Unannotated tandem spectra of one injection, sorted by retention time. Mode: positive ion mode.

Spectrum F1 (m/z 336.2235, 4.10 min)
MZ:
211.122 230.117 231.100 232.086 237.085 238.106 239.119 240.105 246.115 251.074 252.111 254.102 258.105 268.120 269.116 275.127 284.136 290.114 291.142 300.142 306.130 320.124
rel_int:
6 8 13 6 13 33 7 7 8 7 16 14 7 100 18 10 15 7 33 9 19 15

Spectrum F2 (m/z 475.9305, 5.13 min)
MZ:
78.092 155.055 194.922 214.118 218.096 244.122 261.938 277.220 326.205 341.189 352.130 353.010 353.227 373.166 388.146 392.148 404.684 410.158 410.194 411.231 411.908 467.290
rel_int:
56 51 73 55 55 56 67 61 65 54 55 58 52 100 51 51 70 96 50 100 60 58

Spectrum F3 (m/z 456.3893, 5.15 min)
MZ:
121.067 177.115 181.221 229.073 271.124 277.175 304.201 320.883 346.169 347.176 358.915 364.678 368.194 389.215 390.218 400.237 429.249 431.734 453.266 453.783 454.279 454.784
rel_int:
60 57 60 73 62 63 78 67 60 67 76 65 75 79 100 59 63 79 78 68 73 86

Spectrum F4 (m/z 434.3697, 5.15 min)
MZ:
121.067 133.085 151.038 166.094 210.099 221.136 227.135 246.103 281.058 302.884 328.170 353.126 369.136 393.167 403.859 410.169 411.157 423.767 431.213 431.252 431.738 431.788
rel_int:
75 69 84 91 75 73 76 76 73 75 82 73 93 80 91 78 71 87 76 100 100 80

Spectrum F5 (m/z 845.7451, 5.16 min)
MZ:
107.965 288.927 289.919 321.075 406.868 458.964 534.816 549.157 574.838 593.069 609.393 620.727 652.518 705.071 713.215 740.761 756.910 761.383 774.533 780.175 786.696 818.873
rel_int:
67 100 77 63 74 67 81 65 65 77 72 65 84 67 81 68 90 67 65 72 65 65

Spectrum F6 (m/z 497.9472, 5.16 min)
MZ:
155.097 176.099 185.026 232.130 237.129 276.153 282.176 299.176 304.201 388.169 396.817 399.139 419.117 433.244 433.965 434.259 441.822 483.280 487.327 489.302 489.824 490.322
rel_int:
62 55 58 66 73 52 62 55 63 61 61 64 54 100 58 69 54 79 69 55 60 57

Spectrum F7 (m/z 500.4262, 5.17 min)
MZ:
95.090 121.064 162.972 166.091 199.126 226.955 233.193 238.915 296.152 359.137 393.203 417.101 442.227 443.827 473.844 476.733 489.304 489.808 491.141 497.283 497.810 498.298
rel_int:
65 56 55 64 56 74 52 53 73 62 58 53 58 84 53 56 60 60 58 80 100 92

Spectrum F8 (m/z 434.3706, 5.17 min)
MZ:
124.082 133.088 176.142 177.109 199.125 209.116 226.967 230.889 233.026 261.098 303.119 322.757 325.242 325.343 333.170 337.162 340.935 346.117 347.161 385.231 423.755 432.259
rel_int:
75 77 67 75 100 87 77 72 72 80 67 95 67 70 90 68 88 93 70 95 87 73

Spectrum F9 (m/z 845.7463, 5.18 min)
MZ:
239.090 247.222 301.089 454.932 457.044 473.034 534.881 538.781 545.754 590.175 622.732 631.426 665.660 756.259 761.400 774.744 794.910 801.436 801.639 803.223 807.993 841.573
rel_int:
91 73 84 84 93 79 96 73 71 71 80 77 71 84 73 73 79 77 77 75 79 100

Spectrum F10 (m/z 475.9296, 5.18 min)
MZ:
146.091 155.099 163.107 199.131 232.133 233.092 240.122 273.126 277.212 287.178 316.181 321.238 370.228 387.151 390.890 411.226 411.714 419.722 422.249 431.742 467.292 474.277
rel_int:
45 50 48 43 40 37 47 40 37 37 41 64 50 42 40 100 40 41 42 45 70 47

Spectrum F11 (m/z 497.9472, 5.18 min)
MZ:
125.057 221.137 225.118 254.133 254.159 270.155 287.175 291.184 306.151 321.250 430.767 433.240 437.079 437.137 442.298 471.439 476.229 476.299 477.363 489.300 490.812 496.310
rel_int:
58 40 43 48 55 44 39 54 40 55 40 100 44 45 51 42 49 53 42 79 52 40

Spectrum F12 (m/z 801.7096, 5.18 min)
MZ:
226.952 265.962 301.217 327.273 430.916 447.195 502.998 506.942 543.910 560.187 665.034 667.797 680.381 681.778 716.971 724.760 734.822 736.187 741.904 755.925 783.279 797.549
rel_int:
75 74 96 77 70 68 85 81 79 66 85 85 98 68 83 70 92 100 70 72 75 66

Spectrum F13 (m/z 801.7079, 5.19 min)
MZ:
92.105 227.954 271.075 279.197 287.148 327.262 347.247 411.295 502.330 519.105 540.061 561.870 587.207 647.699 688.392 700.794 700.962 712.424 737.760 764.841 777.444 797.537
rel_int:
56 68 66 81 100 59 63 57 63 59 69 59 78 59 63 66 57 68 69 59 57 82

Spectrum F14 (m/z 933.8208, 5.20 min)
MZ:
278.061 301.176 379.202 427.112 469.127 517.765 540.265 543.354 552.234 563.286 567.947 612.324 669.733 679.889 729.337 730.455 839.153 854.619 865.278 865.846 929.697 930.680
rel_int:
67 100 66 69 67 61 64 69 64 72 62 86 62 67 66 62 61 61 61 61 83 70

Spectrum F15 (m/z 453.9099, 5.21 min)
MZ:
111.044 133.081 140.079 147.083 165.105 177.111 221.139 243.153 254.142 276.150 282.177 292.156 305.208 317.159 326.212 341.292 389.230 389.710 390.222 400.239 432.202 446.273
rel_int:
44 90 49 49 45 100 48 52 45 45 44 53 44 47 65 45 48 68 49 50 46 47

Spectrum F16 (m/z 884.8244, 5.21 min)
MZ:
121.064 135.092 158.964 331.179 337.056 414.213 455.378 485.255 488.218 634.380 679.458 682.002 697.753 740.708 757.414 780.237 781.505 781.560 792.148 821.917 844.019 880.580
rel_int:
66 100 62 78 66 66 79 72 67 74 67 72 74 62 88 74 69 66 67 81 66 78

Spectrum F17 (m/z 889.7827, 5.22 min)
MZ:
234.203 243.949 259.202 267.123 439.500 495.088 496.275 684.213 689.025 714.253 728.817 746.248 757.471 767.331 768.870 806.510 807.262 817.441 858.306 874.628 884.583 886.600
rel_int:
76 68 65 72 57 64 61 56 61 61 54 57 57 78 63 56 100 58 54 58 57 64

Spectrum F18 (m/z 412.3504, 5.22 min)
MZ:
131.073 133.084 166.102 199.129 219.126 221.138 233.187 290.171 304.139 311.255 327.173 341.234 346.658 351.129 355.872 356.221 371.161 373.209 374.240 400.963 409.229 409.743
rel_int:
51 76 55 40 50 42 43 44 41 42 52 38 52 43 39 40 38 39 42 42 100 40

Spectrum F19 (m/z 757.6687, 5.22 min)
MZ:
139.033 158.972 183.107 274.153 293.253 310.221 368.301 371.168 371.788 420.225 472.893 511.158 511.292 523.267 622.837 688.179 705.786 711.703 725.217 747.586 755.467 756.124
rel_int:
71 79 93 100 75 91 96 87 77 77 84 96 91 73 84 91 95 73 73 89 91 96

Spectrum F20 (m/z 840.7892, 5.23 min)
MZ:
121.069 133.093 165.087 177.115 184.104 220.935 221.157 233.186 234.188 326.069 414.862 566.896 567.450 602.274 669.255 698.537 767.149 777.856 778.561 788.547 791.986 820.219
rel_int:
78 65 100 67 65 63 91 73 71 71 68 65 68 73 67 70 67 84 70 68 70 87

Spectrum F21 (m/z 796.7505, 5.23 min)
MZ:
121.065 133.086 134.086 135.085 147.083 159.125 177.106 187.151 193.124 221.139 227.954 234.203 313.277 570.939 579.385 621.358 636.808 638.728 665.841 672.894 715.423 756.709
rel_int:
66 100 34 37 31 37 37 31 34 35 37 31 31 28 33 31 31 30 31 29 37 35

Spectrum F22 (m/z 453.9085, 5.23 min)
MZ:
111.050 147.079 188.062 210.116 239.036 240.110 250.947 350.186 371.163 389.213 389.713 390.214 392.029 405.169 412.022 412.247 429.266 445.278 445.774 446.296 451.264 451.295
rel_int:
66 82 62 66 59 70 59 70 62 100 77 77 64 64 66 63 62 90 74 73 86 62

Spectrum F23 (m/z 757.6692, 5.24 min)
MZ:
183.096 216.922 220.125 287.172 365.097 371.163 429.212 511.226 523.285 618.242 628.810 639.749 676.351 695.836 723.150 728.865 733.804 739.880 749.877 753.520 754.532
rel_int:
55 54 55 52 60 61 52 54 56 61 61 58 63 65 57 60 57 64 54 58 100

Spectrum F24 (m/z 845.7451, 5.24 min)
MZ:
288.925 298.946 319.232 401.038 411.336 446.317 457.172 464.146 464.249 524.118 539.244 558.988 613.261 668.051 711.745 733.686 752.266 774.457 800.160 827.912 841.565 843.858
rel_int:
75 86 82 89 77 88 74 100 79 82 86 74 84 82 77 81 82 77 89 81 100 95

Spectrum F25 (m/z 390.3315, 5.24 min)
MZ:
133.081 135.053 155.100 210.122 221.145 224.146 243.151 252.933 253.158 268.953 276.947 287.147 299.955 304.146 318.046 349.180 369.949 379.749 387.222 387.724 388.162 388.221
rel_int:
48 63 44 56 52 46 48 54 55 38 41 45 62 38 43 60 50 48 48 100 61 76

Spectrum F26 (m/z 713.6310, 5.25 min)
MZ:
226.943 285.089 303.134 371.165 405.097 408.194 486.756 529.841 550.870 553.727 590.766 592.184 600.263 619.881 621.294 667.418 670.815 675.384 676.351 679.236 707.622 711.420
rel_int:
79 67 73 58 56 65 58 67 89 76 62 53 83 73 61 56 53 68 62 76 56 100

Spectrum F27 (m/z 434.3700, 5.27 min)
MZ:
90.985 121.069 188.097 213.103 214.066 221.145 227.810 233.929 243.126 264.932 270.145 287.140 336.162 351.136 367.194 367.698 368.278 423.269 423.772 431.247 431.752 432.249
rel_int:
27 30 28 25 28 30 32 28 26 26 26 36 25 28 25 66 26 30 30 100 48 41

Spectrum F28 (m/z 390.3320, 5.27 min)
MZ:
102.073 121.065 133.088 147.079 150.027 165.088 170.095 177.113 199.092 235.877 244.975 273.087 278.961 315.188 331.799 334.217 343.203 364.971 365.101 372.771 387.220 387.724
rel_int:
53 17 18 18 18 20 19 21 21 22 23 21 21 18 22 18 23 21 24 22 30 100

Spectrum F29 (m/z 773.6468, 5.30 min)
MZ:
76.971 133.085 155.028 176.044 217.151 226.950 275.205 277.215 323.186 353.283 409.224 437.192 486.888 493.288 542.385 557.864 621.219 664.050 670.011 670.727 720.728 729.411
rel_int:
52 52 67 71 74 60 56 67 55 52 73 64 66 66 59 69 55 56 55 56 63 100

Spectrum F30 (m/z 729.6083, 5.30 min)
MZ:
121.071 133.083 135.078 219.096 226.952 275.235 351.129 371.150 387.229 388.228 397.230 408.198 409.739 468.787 502.803 516.096 576.811 581.268 604.761 636.276 660.911 686.671
rel_int:
77 92 75 81 79 100 83 74 79 98 83 77 85 75 74 94 77 77 81 75 79 77

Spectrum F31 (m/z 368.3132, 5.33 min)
MZ:
97.127 123.036 145.104 210.116 214.121 251.116 251.142 252.115 253.110 253.820 259.112 266.125 269.119 273.115 286.875 289.127 323.132 355.118 365.203 365.709 366.209 366.715
rel_int:
18 23 21 22 19 76 24 19 19 18 25 23 22 18 21 99 21 18 89 71 100 43

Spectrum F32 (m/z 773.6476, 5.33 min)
MZ:
189.045 255.118 293.191 303.161 315.181 415.113 463.211 465.385 505.143 509.283 539.248 547.043 569.113 620.410 633.738 662.446 665.312 729.417 730.078 730.406 734.030 760.840
rel_int:
60 72 81 64 62 72 67 90 60 69 67 69 50 60 66 83 90 93 66 83 100 69

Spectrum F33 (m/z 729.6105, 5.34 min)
MZ:
233.069 243.948 270.970 303.234 321.240 353.219 397.249 501.443 559.223 580.282 592.823 598.324 601.965 623.358 635.743 654.756 669.398 685.378 692.795 694.451 726.443 727.462
rel_int:
43 41 41 52 47 45 45 47 40 80 40 43 40 41 53 46 40 100 59 46 49 40

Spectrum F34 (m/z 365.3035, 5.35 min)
MZ:
135.819 140.089 149.025 199.097 214.115 218.093 227.105 232.109 233.066 240.110 245.127 249.115 251.117 258.110 277.097 281.919 289.122 290.125 315.178 330.658 343.193 363.168
rel_int:
42 36 38 37 36 42 47 35 65 45 39 42 100 38 39 43 80 37 35 36 46 38

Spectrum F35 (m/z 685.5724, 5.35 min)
MZ:
105.069 353.167 372.187 391.079 409.336 421.228 424.895 480.935 497.982 507.135 523.193 525.809 542.876 549.857 559.755 584.856 613.275 614.793 616.828 641.358 642.358 684.045
rel_int:
59 52 52 63 64 80 53 52 60 64 57 56 72 59 75 68 59 60 55 100 68 69

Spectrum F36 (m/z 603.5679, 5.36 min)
MZ:
89.060 107.049 121.064 133.086 149.132 165.092 175.142 177.112 221.137 222.146 233.190 253.144 265.163 277.216 278.220 297.177 321.238 412.252 447.256 491.284 558.781 601.326
rel_int:
22 22 32 62 22 36 23 55 56 20 66 25 35 79 21 39 37 22 20 100 22 31

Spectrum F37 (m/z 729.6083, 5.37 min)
MZ:
132.989 199.072 233.064 353.930 381.328 392.876 440.401 469.790 481.087 500.240 501.211 504.209 506.768 565.247 566.255 577.264 644.326 657.386 658.784 685.389 687.093 709.734
rel_int:
35 44 33 33 35 36 34 33 37 38 32 33 41 41 64 33 32 37 33 100 32 41

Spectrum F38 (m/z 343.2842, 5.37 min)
MZ:
118.075 137.053 139.047 177.123 186.086 190.069 205.087 207.053 212.993 221.017 227.099 233.068 240.227 263.138 274.014 274.934 303.067 303.130 305.341 321.129 322.028 327.108
rel_int:
58 55 61 69 65 54 72 58 70 58 77 100 55 88 65 54 55 58 81 72 84 54

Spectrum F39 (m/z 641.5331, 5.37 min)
MZ:
181.010 197.976 200.943 219.119 247.084 265.265 275.238 277.099 277.212 303.913 332.165 432.797 481.227 486.804 534.900 536.193 550.333 576.887 592.973 593.395 599.356 639.243
rel_int:
89 87 77 87 85 75 94 96 92 79 74 87 81 81 85 77 92 100 75 75 85 96

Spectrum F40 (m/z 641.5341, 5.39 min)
MZ:
128.959 133.081 140.143 156.978 158.964 233.070 253.142 277.096 357.142 418.802 509.773 517.190 519.205 527.055 564.391 583.092 597.335 597.803 598.323 599.809 620.886 639.738
rel_int:
62 63 52 74 59 100 64 70 55 62 60 70 62 59 62 58 78 58 52 70 81 81

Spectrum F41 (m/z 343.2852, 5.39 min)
MZ:
139.050 140.987 160.055 174.075 189.042 196.088 197.031 210.087 237.150 240.115 242.279 244.160 259.083 264.129 264.977 275.106 278.104 321.126 321.179 321.678 341.189
rel_int:
49 45 41 42 83 48 50 37 44 100 36 44 39 36 42 54 45 41 38 44 39

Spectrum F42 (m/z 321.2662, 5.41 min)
MZ:
153.064 160.065 161.059 162.922 163.026 174.075 177.012 196.082 199.243 205.093 207.061 207.107 218.096 233.068 239.066 242.288 245.112 277.185 278.950 305.222 319.142 319.223
rel_int:
44 48 44 31 32 49 32 38 30 42 61 35 33 33 30 33 38 42 40 30 31 100

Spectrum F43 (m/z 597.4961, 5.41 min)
MZ:
162.970 226.952 233.184 266.924 268.274 318.240 321.168 321.193 354.863 398.186 399.851 430.779 434.944 467.211 498.959 526.228 536.127 554.307 557.262 566.331 570.251 594.747
rel_int:
68 58 61 91 59 56 82 70 85 55 67 58 58 70 73 65 56 74 79 68 100 58

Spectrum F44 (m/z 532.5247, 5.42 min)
MZ:
133.083 155.067 166.101 177.108 177.129 185.083 199.098 207.144 233.188 267.135 269.064 271.149 303.137 321.237 346.054 354.402 382.821 403.232 483.127 515.353 516.364 530.275
rel_int:
22 16 19 31 31 18 20 20 41 21 20 30 17 40 16 16 18 44 17 100 33 17

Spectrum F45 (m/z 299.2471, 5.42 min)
MZ:
108.995 162.102 174.072 180.959 183.077 189.039 197.025 215.056 215.912 221.218 229.076 233.066 235.072 243.212 245.121 251.075 255.712 260.921 265.106 277.095 278.107 279.230
rel_int:
39 45 46 36 45 39 33 37 37 36 40 45 32 46 32 43 51 36 34 100 61 36

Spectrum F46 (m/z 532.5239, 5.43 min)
MZ:
121.102 122.071 159.117 163.112 165.089 168.100 184.101 199.097 209.116 233.186 241.110 275.726 277.209 350.890 403.232 404.111 422.736 425.210 454.970 473.013 515.355 516.356
rel_int:
26 27 47 26 68 24 29 28 26 36 25 25 35 26 81 27 33 27 27 25 100 55

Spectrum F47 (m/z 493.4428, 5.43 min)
MZ:
127.034 155.070 164.929 171.062 200.101 215.094 220.949 259.125 262.105 275.129 291.830 293.191 296.933 348.003 366.242 368.881 397.686 401.791 408.193 435.272 455.115 456.759
rel_int:
58 57 76 100 77 54 63 68 59 55 65 63 68 57 61 61 65 86 55 58 57 65

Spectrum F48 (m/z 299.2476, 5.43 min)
MZ:
122.060 128.059 142.131 146.079 162.970 181.010 183.080 189.048 196.085 207.056 219.099 233.062 251.079 251.198 256.919 264.931 277.096 277.159 282.909 289.103 294.159 297.238
rel_int:
32 30 29 37 29 33 100 33 29 29 28 28 28 29 28 29 52 28 29 26 31 42

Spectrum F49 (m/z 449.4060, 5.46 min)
MZ:
110.975 139.073 140.067 156.072 171.067 217.068 226.955 254.095 259.022 291.228 313.710 314.828 340.928 346.913 357.841 365.139 369.149 408.857 412.740 419.180 420.183 447.304
rel_int:
100 65 83 94 93 69 72 87 65 87 74 83 67 65 80 87 72 85 80 89 69 85

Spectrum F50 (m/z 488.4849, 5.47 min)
MZ:
129.051 212.073 233.211 277.218 287.914 298.867 303.085 323.179 340.227 350.888 359.205 359.846 367.137 383.162 394.676 406.154 424.207 428.178 464.250 471.330 471.724 473.331
rel_int:
37 37 38 61 39 40 39 51 40 38 71 45 37 100 39 38 42 39 54 68 40 43

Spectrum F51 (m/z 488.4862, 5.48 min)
MZ:
111.080 119.083 142.055 165.090 171.059 177.110 221.147 237.113 288.914 325.095 351.886 359.206 377.990 391.922 397.702 406.175 407.189 418.875 423.337 471.330 472.331 478.855
rel_int:
23 25 23 21 22 21 22 21 23 22 22 39 25 24 28 22 25 22 31 100 46 34

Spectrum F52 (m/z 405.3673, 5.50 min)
MZ:
135.053 199.077 209.076 229.938 233.156 237.874 247.203 261.178 268.923 293.140 296.882 308.313 315.835 321.246 322.882 326.931 330.061 357.100 365.089 367.789 368.228 369.217
rel_int:
64 64 67 77 66 89 59 59 61 72 67 62 59 61 73 62 70 66 78 100 66 78

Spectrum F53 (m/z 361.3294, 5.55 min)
MZ:
205.903 225.166 226.951 250.936 255.070 267.076 274.129 318.972 328.115 345.151 346.079 359.140
rel_int:
55 88 70 64 100 62 82 74 71 59 71 62

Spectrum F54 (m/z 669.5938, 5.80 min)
MZ:
158.965 243.942 247.204 259.154 270.980 313.266 341.168 343.140 350.898 439.392 461.201 467.254 513.027 540.631 551.337 553.206 584.780 598.252 609.041 621.814 647.385 648.312
rel_int:
78 93 72 83 91 71 79 76 86 88 71 76 100 90 86 79 74 83 78 79 86 72

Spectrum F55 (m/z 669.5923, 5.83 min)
MZ:
129.092 190.929 193.082 226.955 231.204 259.115 262.918 301.114 360.156 361.226 367.137 379.903 477.090 507.234 519.187 523.198 539.086 553.230 568.226 569.239 582.242 625.068
rel_int:
37 45 39 34 38 40 35 37 38 38 37 39 38 39 35 100 38 39 36 36 39 43

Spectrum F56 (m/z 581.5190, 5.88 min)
MZ:
186.080 215.089 218.922 228.965 243.029 246.881 271.147 285.152 288.921 398.095 431.152 440.748 448.956 449.332 453.919 472.797 490.988 523.294 535.793 537.854 573.109 581.513
rel_int:
79 77 85 85 94 79 75 79 72 87 92 89 74 92 74 74 75 92 74 81 92 100

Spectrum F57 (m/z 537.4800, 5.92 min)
MZ:
142.060 232.113 245.196 262.918 270.159 287.151 290.890 312.985 385.177 388.652 399.215 419.193 424.858 424.895 449.037 450.839 458.969 467.194 477.208 478.882 518.707 535.720
rel_int:
65 54 57 56 75 58 56 56 61 60 87 54 56 87 64 100 57 63 74 54 67 67

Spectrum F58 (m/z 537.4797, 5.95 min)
MZ:
111.044 131.069 144.075 225.130 293.092 295.150 300.113 307.158 313.287 331.179 335.666 345.200 353.231 398.893 409.960 479.039 490.802 498.488 516.801 528.491 535.231 535.300
rel_int:
85 92 84 77 93 72 84 75 77 85 80 82 82 72 93 100 97 89 74 79 75 79

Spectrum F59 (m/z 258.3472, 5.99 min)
MZ:
148.903 179.964 180.996 184.898 201.163 208.981 215.050 219.098 220.021 231.104 256.296
rel_int:
24 27 26 33 35 38 22 28 22 35 100

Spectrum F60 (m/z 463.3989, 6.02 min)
MZ:
164.804 233.068 247.203 262.924 265.165 277.096 287.148 311.946 336.194 348.170 384.937 389.212 392.887 409.251 415.225 421.150 424.181 425.497 443.184 460.256 460.765 461.807
rel_int:
72 89 68 81 84 84 82 93 86 68 91 82 75 100 75 70 79 70 75 74 95 91

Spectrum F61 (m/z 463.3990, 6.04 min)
MZ:
135.050 140.067 151.008 254.146 293.143 355.729 371.265 383.157 385.172 389.218 394.913 398.284 408.953 415.161 417.714 424.175 434.072 440.163 449.339 453.291 457.167 460.282
rel_int:
40 42 41 47 55 44 39 60 44 100 47 40 53 52 58 58 72 42 45 53 40 59

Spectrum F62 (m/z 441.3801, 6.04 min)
MZ:
140.982 164.097 240.887 247.200 257.896 271.120 280.878 288.929 303.195 307.182 326.107 330.220 347.169 357.145 365.237 372.171 401.109 414.164 422.723 427.297 438.767
rel_int:
53 69 54 62 66 62 49 57 66 87 57 53 62 53 66 56 62 56 59 59 100

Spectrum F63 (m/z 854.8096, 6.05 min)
MZ:
107.967 133.085 147.078 177.128 247.197 280.238 285.219 318.190 336.913 362.925 368.228 388.859 473.341 591.268 650.952 679.488 693.805 758.865 787.846 801.328 823.393 851.618
rel_int:
86 100 77 81 53 59 60 61 67 51 70 63 80 54 60 59 81 59 51 70 51 56

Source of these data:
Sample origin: Cyanobacteria
Instrument: maXis
Preparation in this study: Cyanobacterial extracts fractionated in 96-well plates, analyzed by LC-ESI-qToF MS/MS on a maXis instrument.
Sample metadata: method: LC-ESI-qToF MS/MS, maXis
Title: Cyanobacteria
MassIVE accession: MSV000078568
